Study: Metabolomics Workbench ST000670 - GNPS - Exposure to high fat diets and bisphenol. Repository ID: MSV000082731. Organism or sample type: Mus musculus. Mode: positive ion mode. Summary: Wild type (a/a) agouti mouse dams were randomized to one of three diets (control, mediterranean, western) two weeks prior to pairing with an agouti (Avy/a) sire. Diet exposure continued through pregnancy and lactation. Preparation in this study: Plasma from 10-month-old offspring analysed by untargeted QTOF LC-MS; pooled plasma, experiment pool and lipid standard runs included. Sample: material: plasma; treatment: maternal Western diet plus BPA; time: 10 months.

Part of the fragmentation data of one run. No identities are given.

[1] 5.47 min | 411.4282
388.355	100
411.433	31
388.235	12
371.305	8
388.209	6
127.088	6
366.367	4

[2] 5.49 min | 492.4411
469.365	100
492.440	37
429.372	34
447.345	4
102.127	3
165.090	3

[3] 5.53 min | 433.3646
431.378	100
413.268	47
165.091	12
166.093	10
301.142	6
167.097	5
431.239	4
431.259	4
164.119	4
163.115	4

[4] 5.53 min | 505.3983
436.342	100
391.285	82
59.062	73
149.023	71
505.395	54
431.377	48
413.262	26
279.158	20
433.368	17
431.349	12

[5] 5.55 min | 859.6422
778.538	100
413.267	38
754.541	20
184.073	19
859.639	12
469.362	5
727.572	4
469.334	3

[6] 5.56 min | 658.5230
616.177	100
557.163	19
658.524	18
623.481	10
469.357	8
453.394	6
213.113	5
498.142	5
616.485	5
385.261	4

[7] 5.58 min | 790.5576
780.553	100
184.073	19
601.519	18
774.567	14
721.588	4
711.541	2

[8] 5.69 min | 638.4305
551.328	100
439.203	77
495.264	47
621.308	42
383.141	32
638.432	26
327.074	15
88.113	12
565.243	7
509.183	7

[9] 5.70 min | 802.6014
219.175	100
220.178	72
785.532	38
729.469	6
203.143	4
799.984	2
743.463	2
619.470	2

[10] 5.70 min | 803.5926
219.175	100
220.178	69
786.535	22
221.181	13
730.471	2
744.461	2

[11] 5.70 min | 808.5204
808.515	100
219.175	86
803.555	68
220.178	67
221.181	17
786.536	10
184.073	9
620.475	6
744.467	5
203.142	4

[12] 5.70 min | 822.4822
822.482	100
808.514	41
808.577	14
803.549	6
184.073	3
219.174	2
807.501	1
371.178	1
220.179	1
786.534	1

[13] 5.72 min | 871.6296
844.586	100
842.577	19
88.112	6

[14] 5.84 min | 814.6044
756.554	100
780.550	37
184.073	30
814.604	21

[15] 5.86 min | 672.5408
627.533	100
672.541	30
637.502	17
483.367	14
467.408	13
341.304	13
511.399	8
371.242	8
227.128	7
399.274	6

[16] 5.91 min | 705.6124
184.074	100
185.077	32
186.078	12
687.570	4
703.324	2

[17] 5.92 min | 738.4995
725.557	100
666.484	43
542.492	30
597.488	16
184.073	13
703.577	3
311.259	3

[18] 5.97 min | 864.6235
806.570	100
864.622	17
808.576	17
184.073	15

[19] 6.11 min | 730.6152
184.073	100
706.539	47
706.589	26
185.076	11
712.586	2
728.256	2

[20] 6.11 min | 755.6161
730.592	100
751.573	74
184.073	31
692.498	27
696.468	14
706.538	13
568.506	13
712.594	7
146.982	6
706.601	3

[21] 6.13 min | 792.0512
786.595	100
756.552	41
369.352	32
370.355	23
184.073	21
405.392	10
404.388	10
603.539	9
733.561	7
754.538	4

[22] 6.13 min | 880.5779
880.583	100
792.554	52
786.601	50
369.351	48
370.355	43
184.073	25
603.535	22
807.571	15
405.396	14
756.558	14

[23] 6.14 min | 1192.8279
880.581	100
786.604	16
792.557	12
756.532	11
184.072	10
807.573	9
880.485	9
370.359	8
792.588	7
828.574	6

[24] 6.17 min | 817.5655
810.583	100
806.569	70
184.073	30
807.572	17
769.476	11
645.484	10
809.579	8
185.076	5
808.573	4
186.078	4

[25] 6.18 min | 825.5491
806.568	100
817.595	35
478.329	32
807.572	32
550.328	31
769.478	25
810.585	24
184.073	21
645.484	20
825.555	16

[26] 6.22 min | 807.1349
184.073	100
185.076	18
804.987	8
125.000	6
184.960	3
86.097	3
803.981	2

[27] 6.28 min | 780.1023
761.577	100
184.073	58
759.570	51
758.566	31
760.572	28
185.076	12
721.473	12
597.484	10
186.077	7
575.501	3

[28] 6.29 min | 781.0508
184.072	100
759.571	79
758.568	76
760.571	56
721.476	47
597.483	45
761.576	31
722.481	26
598.484	20
575.503	11

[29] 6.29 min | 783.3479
184.073	100
185.075	28
781.063	15
124.999	7
184.960	6
86.097	3
184.864	3
184.850	3
497.341	3

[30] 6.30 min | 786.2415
184.073	100
783.570	46
185.076	30
186.077	17
124.999	4
187.080	3

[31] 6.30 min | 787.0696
184.072	100
185.076	40
186.077	34
783.567	11
187.080	9
758.564	5
782.570	3
784.084	3
124.999	3
784.582	3

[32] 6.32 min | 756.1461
579.534	100
184.072	16

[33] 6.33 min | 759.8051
184.073	100
185.075	36
757.142	18
125.000	9
184.960	7
184.864	4
497.342	4
86.097	4
184.851	3
496.339	3

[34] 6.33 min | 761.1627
184.073	100
185.076	31
186.078	16
759.572	5
124.999	3
759.141	2

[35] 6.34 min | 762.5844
762.584	100
184.073	19
185.076	8
760.575	7
186.078	7
187.081	1
760.141	1

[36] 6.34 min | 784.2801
184.073	100
185.076	26
186.078	9
782.068	7
762.582	5
125.000	3

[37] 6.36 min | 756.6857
184.073	100
125.002	5

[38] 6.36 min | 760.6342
184.073	100
185.076	46
186.077	22
758.139	10
125.000	4
756.548	4

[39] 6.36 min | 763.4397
184.073	100
760.573	86
185.076	35
186.077	15
124.999	3

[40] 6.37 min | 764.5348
764.533	100
579.535	94
623.503	63
760.576	19
184.073	4

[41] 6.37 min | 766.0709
579.535	100
764.534	72
623.502	66
580.539	21
581.544	11
625.515	11
624.507	9
763.579	4
184.073	4
749.552	2

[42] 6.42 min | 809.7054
184.073	100
185.076	31
806.997	15
125.000	6
184.960	5
86.097	2
523.359	2

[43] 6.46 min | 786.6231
184.073	100
185.076	40
186.078	16
784.072	8
125.000	3
575.505	2

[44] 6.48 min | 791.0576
184.073	100
650.522	19
649.519	14
185.076	6
782.570	6
791.053	5
758.569	3
502.329	3
125.000	2
550.329	2

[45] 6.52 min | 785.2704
184.073	100
185.076	22
783.075	10
125.000	5
184.961	4
86.097	2

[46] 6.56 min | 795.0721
782.569	100
184.073	46
579.534	6
784.587	5
185.076	3
759.570	3
781.559	2
780.552	2
758.576	2

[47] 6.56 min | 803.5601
785.611	100
782.570	50
794.594	40
795.595	39
623.559	39
184.073	25
264.268	20
784.587	20
265.272	11
579.536	11

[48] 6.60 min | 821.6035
796.585	100
184.073	79
185.076	5
734.571	3

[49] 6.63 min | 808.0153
184.073	100
805.996	13
125.000	5
184.961	4
185.074	3
748.526	3
496.339	2
789.624	2
86.098	2

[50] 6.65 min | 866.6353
808.582	100
830.565	56
866.636	19
184.072	14
647.499	10
771.491	10
772.579	3

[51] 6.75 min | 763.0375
184.073	100
185.076	22
186.078	10
760.582	7
124.999	3

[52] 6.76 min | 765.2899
763.594	100
184.072	35
185.075	18
186.077	13
580.536	6
187.080	3

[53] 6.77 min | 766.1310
184.072	100
625.515	83
763.591	72
580.536	37
764.594	34
186.077	13
185.076	9
579.541	6
581.538	6
577.521	5

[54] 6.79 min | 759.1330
184.073	100
185.076	9

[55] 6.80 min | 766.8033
759.571	100
184.073	43
758.569	26
625.518	16
760.583	7
185.075	3

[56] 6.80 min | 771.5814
766.576	100
760.587	95
184.073	82
759.576	29
761.588	23
625.517	18
723.489	14
185.076	9
599.506	8
758.569	7

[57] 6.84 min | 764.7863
579.534	100
184.073	36
186.077	17
185.076	17
694.540	10
187.081	4

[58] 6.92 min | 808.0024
184.073	100
786.600	88
787.604	57
788.604	22
749.513	6
625.516	5
185.076	4
125.000	3
524.376	3
603.531	3

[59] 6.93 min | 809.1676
184.073	100
786.601	38
787.605	35
788.607	17
749.508	10
625.516	10
750.509	9
626.520	5
789.609	5
185.076	5

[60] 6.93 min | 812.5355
184.073	100
185.076	41
186.078	17
810.003	12
125.000	4
809.593	3
